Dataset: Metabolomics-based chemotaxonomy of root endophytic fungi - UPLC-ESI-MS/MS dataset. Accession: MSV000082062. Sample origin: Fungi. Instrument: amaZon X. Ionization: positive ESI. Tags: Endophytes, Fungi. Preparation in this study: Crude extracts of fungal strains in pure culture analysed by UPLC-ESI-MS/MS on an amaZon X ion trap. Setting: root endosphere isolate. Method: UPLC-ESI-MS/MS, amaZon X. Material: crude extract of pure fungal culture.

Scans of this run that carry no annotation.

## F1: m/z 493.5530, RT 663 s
(150.9896 45),(205.8761 53),(207.0159 61),(227.0739 300),(243.0534 999),(244.0769 107),(258.0919 810),(259.0845 106),(269.8546 142),(289.9965 41),(353.0956 37),(353.3210 39),(395.2646 71),(410.0234 38),(427.7717 41),(433.1183 46),(460.3090 109),(461.2787 47),(471.6503 37),(474.2591 73),(475.1119 89),(476.2432 118)

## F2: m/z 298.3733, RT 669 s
(142.0529 150),(142.9593 138),(156.1780 196),(167.0220 413),(183.1169 248),(185.0847 160),(194.1783 143),(197.1468 201),(213.0529 426),(217.0221 190),(224.1784 361),(237.1465 127),(249.0220 166),(253.0840 190),(254.1071 999),(256.9590 123),(261.2133 384),(265.1537 284),(275.8289 246),(278.0179 910),(279.1172 479),(281.0529 134)

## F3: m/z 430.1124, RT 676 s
(230.9427 38),(277.9747 31),(281.2074 33),(288.1062 62),(299.9907 36),(304.1945 50),(309.2810 58),(311.2588 999),(312.2319 180),(325.2912 53),(353.1887 37),(384.1995 36),(387.1035 51),(390.0534 35),(392.1883 41),(393.1035 35),(398.2408 31),(410.2208 110),(411.3137 66),(412.3252 46),(420.1476 59),(423.8388 31)

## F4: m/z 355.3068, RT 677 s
(256.0746 99),(256.9568 296),(258.0526 143),(259.0595 153),(268.0190 113),(268.9832 118),(269.9938 98),(271.0125 724),(272.0510 145),(273.0573 110),(285.0192 999),(286.0441 317),(286.9916 246),(299.1219 381),(308.1122 105),(309.0573 109),(310.0946 166),(319.1168 175),(327.1281 346),(328.1567 163),(335.1987 309),(337.1262 310)

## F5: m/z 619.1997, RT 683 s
(232.0296 95),(290.1465 244),(291.0836 243),(292.0949 94),(311.3063 97),(365.4028 643),(366.3603 999),(367.3398 287),(379.3335 97),(499.4153 411),(500.3279 120),(521.7095 85),(537.1285 104),(539.2202 82),(547.2695 141),(568.9923 82),(575.2086 95),(589.4501 605),(599.2635 102),(600.8005 125),(602.2056 71),(608.3972 128)

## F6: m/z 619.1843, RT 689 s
(365.2790 190),(366.3082 184),(419.2094 156),(437.1664 999),(455.7733 197),(493.4258 110),(499.2820 536),(500.3141 269),(507.1986 179),(535.1342 174),(538.6467 110),(539.1125 120),(545.0745 138),(559.5853 111),(588.0525 203),(589.2967 310),(599.3218 341),(600.1713 106),(601.3220 272),(602.1775 142),(603.2430 229),(608.6885 155)

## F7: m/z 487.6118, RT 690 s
(210.0335 236),(254.0675 396),(270.8058 300),(301.1521 146),(305.2031 427),(314.9603 177),(315.1830 170),(351.1192 146),(373.1614 262),(374.2324 512),(377.1053 220),(385.6779 163),(395.2104 999),(443.3163 310),(446.9466 184),(451.2617 183),(458.2955 202),(467.3578 193),(468.2906 537),(469.2094 507),(470.2437 152),(471.3773 250)

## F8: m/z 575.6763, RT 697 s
(325.1164 30),(343.0622 47),(354.1032 999),(355.0928 344),(356.0861 84),(393.2158 73),(491.1057 31),(503.2086 49),(519.2252 63),(531.2271 41),(547.2063 109),(548.2689 52),(549.0682 36),(557.0557 37),(563.9908 33)

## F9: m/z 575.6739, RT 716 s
(219.0683 160),(286.0948 70),(339.1230 116),(347.2324 61),(354.0966 999),(355.1913 481),(356.1335 97),(428.2298 92),(434.1470 89),(453.5219 160),(454.1247 120),(473.2520 63),(475.2317 203),(486.0844 87),(489.0289 90),(492.9606 60),(503.1999 110),(519.0911 79),(530.1128 81),(557.1652 153),(558.6805 135),(559.1545 611)

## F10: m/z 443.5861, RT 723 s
(146.1363 171),(163.1398 122),(186.1523 262),(187.0821 124),(201.1059 144),(261.1348 185),(295.1133 123),(314.9608 189),(360.1954 129),(361.1222 128),(369.2085 153),(371.3660 136),(379.3504 155),(407.2046 129),(413.2808 197),(423.3407 322),(424.1768 133),(425.2664 904),(425.3877 122),(426.2401 135),(427.2838 999),(439.6787 260)

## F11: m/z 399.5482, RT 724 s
(159.0530 396),(171.1148 378),(259.1780 285),(270.2839 368),(283.3318 569),(311.3379 733),(313.0046 385),(314.0220 597),(320.1154 357),(329.0531 859),(341.1097 407),(352.9905 319),(356.1758 280),(362.1753 335),(376.1793 302),(377.8050 350),(378.4004 312),(379.6949 293),(380.2304 512),(381.2811 999),(382.2825 993),(382.8659 353)

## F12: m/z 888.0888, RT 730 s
(269.1217 68),(383.2317 238),(415.1830 75),(455.1980 999),(456.1956 222),(511.2380 69),(527.2157 176),(528.2208 120),(529.2350 447),(641.2612 123),(643.2342 61),(755.3544 70),(757.3597 72),(773.2787 371),(774.3251 177),(775.3246 266),(831.4091 151),(832.2579 77),(869.3173 138),(870.3793 106),(883.5550 188),(884.5141 82)

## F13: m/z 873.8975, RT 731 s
(369.2026 470),(383.1970 816),(384.1815 157),(441.1744 938),(442.2192 364),(453.2186 158),(455.2001 773),(456.2502 245),(527.2023 149),(615.4376 86),(741.2837 104),(759.3378 484),(760.3733 267),(853.2367 180),(853.6813 86),(855.3651 271),(856.3740 153),(867.5360 999),(867.7283 130),(868.5872 859),(869.5412 315),(870.5662 165)

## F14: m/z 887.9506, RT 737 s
(269.1219 115),(341.1440 41),(383.1929 652),(384.1722 123),(425.1945 47),(455.2079 999),(456.1922 298),(457.2219 47),(527.1701 99),(528.1415 31),(641.2333 84),(755.2809 49),(773.3240 378),(774.2928 111),(775.3374 40),(869.3493 140),(870.4236 63)

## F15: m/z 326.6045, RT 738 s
(184.2321 999),(196.0243 491),(213.0664 295),(213.9281 346),(227.0219 435),(228.0218 516),(239.1939 416),(241.7716 616),(284.9628 426),(295.1970 914),(297.0561 303),(313.0215 340),(316.1469 311)

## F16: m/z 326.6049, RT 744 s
(186.2089 999),(199.0166 54),(227.0866 37),(241.1522 36),(250.9030 42),(281.1156 34),(306.8722 48),(307.2738 142),(308.2775 36)

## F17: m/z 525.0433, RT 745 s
(313.2591 946),(314.2996 196),(315.2823 40),(331.1978 107),(357.7643 58),(358.2393 81),(359.2280 999),(359.7152 415),(360.2056 443),(360.7041 139),(387.1364 55),(389.1893 33),(479.2236 101),(481.1749 56),(483.1764 31)

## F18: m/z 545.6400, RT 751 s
(254.1468 280),(288.9283 404),(335.0517 554),(336.1227 375),(345.2718 376),(349.1777 763),(386.3037 358),(425.2724 260),(451.8972 341),(471.2025 341),(479.1469 328),(490.2464 281),(501.2424 310),(503.1494 319),(504.9694 354),(510.3656 301),(515.3163 814),(517.3096 405),(522.8057 375),(527.3199 999),(528.1050 429),(529.3094 660)

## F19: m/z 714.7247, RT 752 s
(334.1212 306),(433.1863 110),(481.1936 185),(493.1629 82),(503.2676 237),(615.3539 72),(640.3191 407),(641.3588 190),(667.2660 98),(668.3616 132),(669.3669 218),(682.3313 112),(694.3705 99),(694.5607 125),(694.9776 125),(695.2593 113),(695.6299 85),(696.2488 999),(696.3892 117),(696.6076 86),(697.0054 77),(697.3690 537)

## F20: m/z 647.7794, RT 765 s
(235.0087 268),(252.1771 914),(253.2689 388),(361.1156 291),(379.1823 401),(385.0536 310),(441.2264 757),(492.1469 335),(519.8031 375),(527.3312 502),(535.1788 399),(585.4542 358),(591.2941 409),(604.2406 244),(609.8674 409),(616.6159 306),(619.9595 266),(624.2717 248),(626.7081 268),(629.3258 999),(631.0793 267),(631.5277 347)

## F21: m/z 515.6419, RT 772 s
(232.0217 416),(259.0513 536),(291.9598 833),(328.1474 455),(349.0845 587),(392.6782 919),(395.2408 472),(399.3342 416),(403.1469 628),(427.3156 735),(430.1647 486),(441.2720 656),(450.4906 643),(457.2746 608),(469.2162 583),(473.2094 400),(482.0857 679),(494.2112 464),(497.1426 922),(499.1605 999),(505.5866 742),(506.0252 710)

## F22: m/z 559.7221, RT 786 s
(262.1780 203),(269.2412 158),(289.1778 225),(327.9589 204),(330.0862 201),(344.2065 146),(347.0248 269),(427.1890 300),(428.3658 127),(458.0168 110),(471.3297 171),(486.9907 145),(501.2095 207),(515.3069 718),(518.1174 382),(523.3657 343),(529.3990 119),(538.2407 210),(539.4028 999),(540.2347 442),(541.1476 237),(542.2213 397)

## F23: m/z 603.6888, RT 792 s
(176.0215 270),(265.2228 230),(320.1953 390),(321.2484 279),(339.1365 234),(349.0218 226),(381.1224 328),(448.3031 420),(461.0536 313),(538.2662 230),(546.4016 290),(559.4045 999),(560.2096 288),(561.2615 322),(570.2778 384),(578.5643 352),(582.2383 324),(584.0974 283),(585.2993 631),(586.2233 853),(588.2227 249),(599.6244 276)

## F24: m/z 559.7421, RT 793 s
(285.1006 693),(315.0531 507),(333.1028 707),(349.9913 409),(353.1617 481),(360.1781 396),(447.1780 402),(457.1094 712),(467.0715 994),(477.0926 396),(514.1912 564),(514.7105 395),(515.0783 603),(515.3739 999),(519.0308 498),(530.2582 443),(538.1484 450),(539.2084 414),(541.1707 634),(541.3625 434),(543.3994 482),(548.6165 471)

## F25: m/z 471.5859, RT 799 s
(315.1207 645),(324.0845 439),(328.2271 452),(329.2227 825),(335.0824 412),(339.0700 926),(359.2348 416),(362.3230 494),(378.1913 605),(385.1874 441),(413.2044 431),(414.2507 458),(415.3048 392),(423.2514 447),(428.2294 436),(434.2789 625),(442.7543 400),(451.9559 531),(452.2861 999),(453.0958 595),(454.2809 549),(455.3840 610)

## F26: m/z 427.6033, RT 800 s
(175.0792 289),(185.0974 213),(217.1025 314),(255.2027 437),(261.1722 312),(286.0198 222),(301.1555 224),(309.2750 999),(311.1608 249),(315.1147 250),(339.1893 238),(341.2045 395),(369.0941 484),(371.2597 228),(381.3629 325),(389.3033 255),(407.2852 535),(408.2143 417),(409.2328 782),(409.4047 313),(410.6521 222),(411.2557 287)

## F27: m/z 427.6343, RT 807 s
(217.0413 149),(249.1298 124),(256.2872 164),(267.1656 181),(285.1789 273),(309.2343 540),(313.0780 163),(315.0231 145),(333.2131 124),(351.1590 163),(359.7395 137),(361.0859 195),(370.0942 612),(383.1446 291),(386.2865 127),(391.1878 286),(395.2781 190),(407.3494 204),(408.3795 780),(409.3121 999),(410.2641 343),(411.2785 239)

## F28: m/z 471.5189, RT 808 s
(304.2682 831),(328.1127 630),(328.6681 377),(329.1345 449),(337.1356 791),(339.1533 999),(359.1707 401),(373.1704 407),(385.1994 434),(391.2342 676),(400.1713 417),(407.2577 348),(413.2224 365),(421.7473 395),(429.2043 422),(435.3591 530),(435.6913 385),(442.3154 449),(453.2335 423),(454.3571 450),(463.3358 354),(466.9775 387)

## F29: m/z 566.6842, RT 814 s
(341.2959 622),(342.2808 127),(343.2490 30),(359.2646 45),(385.7118 50),(386.2567 59),(387.2261 999),(387.7296 321),(388.2144 301),(388.6991 52),(389.2013 52),(415.2209 59),(507.1999 90),(509.2616 40)

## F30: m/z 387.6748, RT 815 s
(123.1654 43),(232.9713 46),(240.9712 88),(242.9201 45),(246.9914 58),(254.1180 174),(255.0823 100),(267.1236 70),(341.3218 999),(342.2709 231),(343.2881 47)

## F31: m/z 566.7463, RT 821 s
(239.1476 44),(283.2524 38),(308.0739 38),(313.0589 54),(327.1703 107),(341.2383 86),(357.0790 40),(369.2541 64),(387.2141 102),(387.7220 47),(388.2730 82),(449.2692 43),(463.3970 58),(466.2513 43),(507.3066 70),(522.2484 50),(547.2213 48),(548.3651 377),(549.3540 89),(550.2471 52),(550.5120 38),(551.3745 999)

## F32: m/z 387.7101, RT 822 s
(181.1715 65),(230.1479 82),(232.9895 81),(240.9729 192),(247.0334 118),(254.1011 271),(267.1440 89),(296.3539 365),(298.1945 114),(327.1985 113),(341.2446 999),(342.2668 216),(343.0381 115),(345.0340 116),(345.7323 70),(352.3076 88),(361.7105 77),(368.2374 116),(368.4292 65),(368.8982 85),(369.3322 82),(379.1608 102)

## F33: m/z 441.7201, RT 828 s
(147.0749 246),(149.0843 357),(161.0217 288),(163.1306 370),(189.1165 682),(215.1811 624),(217.1476 301),(233.1818 780),(235.1133 461),(243.2041 280),(247.2066 427),(269.1893 568),(285.1008 537),(287.2162 780),(315.2872 267),(394.7606 245),(400.2858 288),(402.0845 386),(405.2536 360),(423.2290 999),(424.1906 270),(425.3153 515)

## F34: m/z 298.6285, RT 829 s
(102.0530 203),(113.1157 252),(113.8969 204),(150.0296 227),(184.9904 229),(187.1148 361),(198.9721 466),(199.9281 153),(205.0845 186),(212.0500 162),(217.2406 174),(219.2233 225),(239.9906 274),(254.0974 145),(256.2094 144),(267.0844 224),(269.1158 212),(270.2977 257),(279.1549 999)

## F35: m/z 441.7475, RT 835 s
(171.0404 196),(173.0990 305),(189.1251 284),(199.1937 244),(227.1115 174),(229.1797 169),(261.0004 311),(271.1964 218),(283.2538 242),(285.1740 264),(306.8384 212),(313.1255 314),(374.1719 269),(394.8313 306),(397.2176 213),(399.1665 186),(405.1406 242),(422.3907 233),(423.3747 999),(424.3210 441),(425.3331 203),(429.3072 195)

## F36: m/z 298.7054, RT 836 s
(149.1782 479),(150.0532 465),(169.2083 300),(171.0530 648),(185.0526 470),(193.1156 355),(194.9595 994),(217.0122 671),(220.8309 589),(237.0843 999),(243.3021 298),(244.0763 370),(250.7756 353),(253.1469 939),(270.1479 507),(275.8029 391),(276.1193 583),(279.1488 343),(280.7721 329),(281.0353 770),(283.1158 369),(284.0842 902)

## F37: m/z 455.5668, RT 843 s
(240.2660 621),(244.1374 415),(257.1781 484),(259.1965 443),(300.1948 755),(302.1764 419),(306.8236 622),(312.2762 659),(313.3654 999),(328.1983 529),(329.1605 475),(337.1995 562),(379.9654 807),(393.2863 464),(413.1133 769),(419.1955 481),(435.4325 726),(436.4252 449),(437.3669 599),(438.3116 581),(439.2973 936),(446.1607 472)

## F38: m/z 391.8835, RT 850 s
(113.1054 112),(148.9915 999),(149.9686 71),(167.0138 209),(260.2032 82),(260.7721 131),(279.0471 336),(279.9834 36),(375.2138 43)

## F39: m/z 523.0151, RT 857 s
(266.1650 118),(269.3386 36),(270.7465 48),(271.3002 133),(298.3489 999),(299.3064 158),(340.2098 40)

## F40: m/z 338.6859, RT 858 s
(109.1201 75),(111.1086 73),(125.1027 51),(135.1454 125),(149.1496 118),(163.1447 74),(177.1646 42),(191.1150 64),(198.2329 46),(205.1400 57),(212.1858 46),(226.2173 91),(240.2451 58),(247.2170 53),(254.2707 76),(268.1619 50),(282.2313 49),(303.3047 999),(304.2866 200),(320.3539 54),(321.2767 939),(322.2959 224)

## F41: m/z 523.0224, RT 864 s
(198.9593 56),(215.1469 54),(255.1333 103),(266.0256 95),(266.1675 74),(270.3067 798),(271.2569 204),(283.1392 133),(298.3258 999),(299.3375 224),(315.1799 61),(330.8091 52),(407.0530 55),(431.1440 71),(442.1584 55),(477.3495 183),(482.0706 51),(482.5384 66),(503.3355 70),(504.2433 81),(505.2497 84),(506.5447 107)

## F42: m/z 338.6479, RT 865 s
(109.1139 89),(111.1357 103),(121.1406 98),(123.1457 105),(128.1297 67),(135.1288 112),(149.1255 240),(151.1213 68),(163.1518 158),(177.1593 111),(198.1484 100),(219.2680 58),(240.2019 59),(247.0400 67),(251.1970 83),(254.2296 62),(282.2652 93),(303.2760 999),(304.2904 135),(316.0894 68),(321.3123 979),(322.2987 184)

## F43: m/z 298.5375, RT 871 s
(129.1437 422),(151.1142 107),(167.0530 221),(173.9587 190),(177.0833 259),(191.9888 573),(211.1665 402),(212.0844 151),(219.1467 419),(224.9904 164),(230.7718 232),(235.0841 201),(241.2058 376),(251.0608 999),(251.8345 486),(253.0627 141),(254.2593 592),(257.8343 283),(263.0844 552),(267.1153 108),(278.9593 310),(280.1783 277)

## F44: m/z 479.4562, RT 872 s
(197.1309 999),(211.1779 176),(269.1439 286),(274.9159 144),(295.1155 139),(306.1784 141),(329.2409 254),(337.0696 223),(339.1235 158),(377.2112 256),(407.3293 139),(419.3147 313),(421.3360 356),(432.6712 226),(433.2042 429),(458.2637 468),(458.7651 298),(460.2729 301),(461.2800 220),(462.1995 140),(463.1414 149),(477.2536 161)

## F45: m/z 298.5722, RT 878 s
(104.1157 525),(104.9900 300),(112.1048 71),(125.1148 472),(126.0482 96),(142.8653 305),(199.1157 152),(211.9282 407),(212.2121 899),(219.0188 89),(226.2721 303),(241.9897 194),(253.1144 97),(256.2719 965),(261.8029 886),(268.2721 999),(269.2092 338),(277.0841 239),(282.3354 623)

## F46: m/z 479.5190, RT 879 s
(197.0645 999),(239.1090 410),(252.0848 210),(265.2328 257),(329.1541 228),(337.1803 531),(381.7405 208),(421.2886 255),(429.3480 340),(435.4406 284),(438.4199 285),(448.5160 268),(450.3918 240),(457.2223 635),(457.3935 294),(458.3042 608),(458.7689 583),(459.3344 352),(460.2050 325),(461.3130 472),(466.2410 258),(469.9905 226)

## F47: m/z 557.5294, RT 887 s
(189.1154 250),(236.2676 205),(325.0844 256),(349.3031 210),(371.2337 999),(372.1994 401),(375.1506 204),(411.2993 409),(431.2406 614),(432.1518 226),(432.3678 237),(471.1436 598),(497.1215 240),(499.2301 233),(500.4583 250),(513.3287 336),(520.9594 257),(539.2101 852),(539.3760 255),(540.3431 318),(541.2407 335),(555.3114 410)

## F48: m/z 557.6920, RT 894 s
(271.1465 115),(273.0144 178),(303.1271 108),(371.1771 999),(372.2375 260),(389.2186 123),(399.1617 134),(439.2762 110),(485.3306 115),(498.3888 96),(501.1956 205),(511.0997 103),(513.3533 234),(521.3774 165),(522.3314 141),(523.1998 97),(538.4291 282),(539.2371 482),(539.4172 157),(540.0103 157),(541.2155 311),(552.3259 92)

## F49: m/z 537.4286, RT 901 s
(197.1058 149),(213.2065 69),(226.9615 68),(255.1410 999),(256.0729 171),(403.1486 109),(425.1815 94),(449.2612 125),(455.1984 87),(469.4648 81),(477.3499 158),(478.3617 86),(490.5722 84),(492.2569 166),(493.1796 81),(493.9608 68),(496.2719 119),(497.2845 261),(509.2248 96),(518.3630 99),(520.2592 169),(535.4026 64)

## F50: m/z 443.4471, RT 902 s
(185.0982 220),(195.1002 207),(229.1390 252),(246.9833 430),(259.0422 214),(261.1196 999),(263.0554 215),(311.2522 200),(315.1843 322),(316.1911 326),(329.1013 355),(367.2113 227),(374.3076 888),(383.3148 323),(384.3470 351),(385.2670 211),(396.3280 223),(399.0528 497),(423.5076 333),(424.5093 467),(425.2250 508),(441.2681 456)

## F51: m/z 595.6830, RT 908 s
(213.0676 33),(255.1230 251),(256.1141 59),(271.1066 198),(313.1667 999),(314.1773 131)

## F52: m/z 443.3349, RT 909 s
(261.0900 999),(300.3281 165),(311.2426 194),(330.1164 225),(337.0582 183),(351.2154 213),(363.2828 191),(367.3336 152),(374.1215 336),(384.1815 170),(385.1835 198),(397.2396 281),(399.1141 174),(399.3108 185),(401.1792 160),(403.1621 143),(414.2162 140),(424.3280 141),(425.3055 319),(426.2505 178),(427.2186 183),(441.2855 295)

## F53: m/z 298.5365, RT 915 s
(127.1365 433),(137.1455 99),(148.9900 163),(189.0162 60),(191.0839 416),(193.0531 528),(196.0845 501),(199.0202 75),(200.0209 199),(211.1470 263),(216.8344 561),(223.1678 907),(238.1777 80),(250.9582 203),(254.2097 999),(256.2715 219),(261.2407 223),(268.1840 437),(270.2826 589),(281.0178 83),(282.2397 257),(289.1155 792)

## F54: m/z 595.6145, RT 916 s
(243.0358 33),(255.1092 382),(271.0980 184),(272.1064 36),(313.1706 999),(314.1577 217),(509.1879 113),(537.2975 32),(579.2582 60)

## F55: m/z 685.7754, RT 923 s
(283.1780 260),(354.9490 33),(367.2094 939),(437.0842 578),(445.3034 804),(464.2632 766),(499.1155 693),(515.3645 259),(526.3660 756),(563.1763 193),(573.1160 999),(641.4911 367),(669.3021 160),(683.6157 502)

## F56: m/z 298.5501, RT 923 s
(111.0972 339),(150.0841 799),(161.0532 222),(170.9594 164),(182.9670 458),(186.9622 300),(193.2406 679),(198.1466 635),(208.1466 205),(216.1470 148),(226.2012 488),(249.7355 303),(249.9980 223),(251.9282 309),(252.7947 962),(253.8035 395),(254.1209 264),(255.0219 171),(256.1785 174),(278.1785 999),(279.1570 273),(280.1783 152)

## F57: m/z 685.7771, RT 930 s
(234.1156 421),(264.1455 158),(331.3030 261),(404.3029 373),(405.3339 257),(420.0219 314),(465.5548 999),(469.1469 97),(513.1632 959),(599.5216 398),(606.1784 282),(630.4592 293),(641.3030 362),(668.6158 212)

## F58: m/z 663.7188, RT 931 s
(495.2272 298),(496.1881 158),(551.2565 854),(552.2954 303),(553.2177 58),(607.3071 999),(608.3091 303)

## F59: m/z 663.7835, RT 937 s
(495.2935 316),(496.2471 170),(497.2374 39),(549.2148 32),(551.2374 862),(552.2476 467),(553.2590 80),(607.2860 999),(607.9308 34),(608.3356 277),(609.3450 42)

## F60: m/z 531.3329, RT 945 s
(205.1363 183),(219.1460 151),(311.1713 142),(349.1259 999),(350.2454 238),(363.1589 132),(417.2873 347),(427.2990 157),(448.3897 123),(469.1886 126),(473.2109 301),(483.4026 197),(485.2972 365),(486.3927 116),(487.1691 301),(487.4156 130),(488.3956 268),(489.2733 196),(511.4294 184),(513.3009 144),(515.2303 442),(529.3849 672)
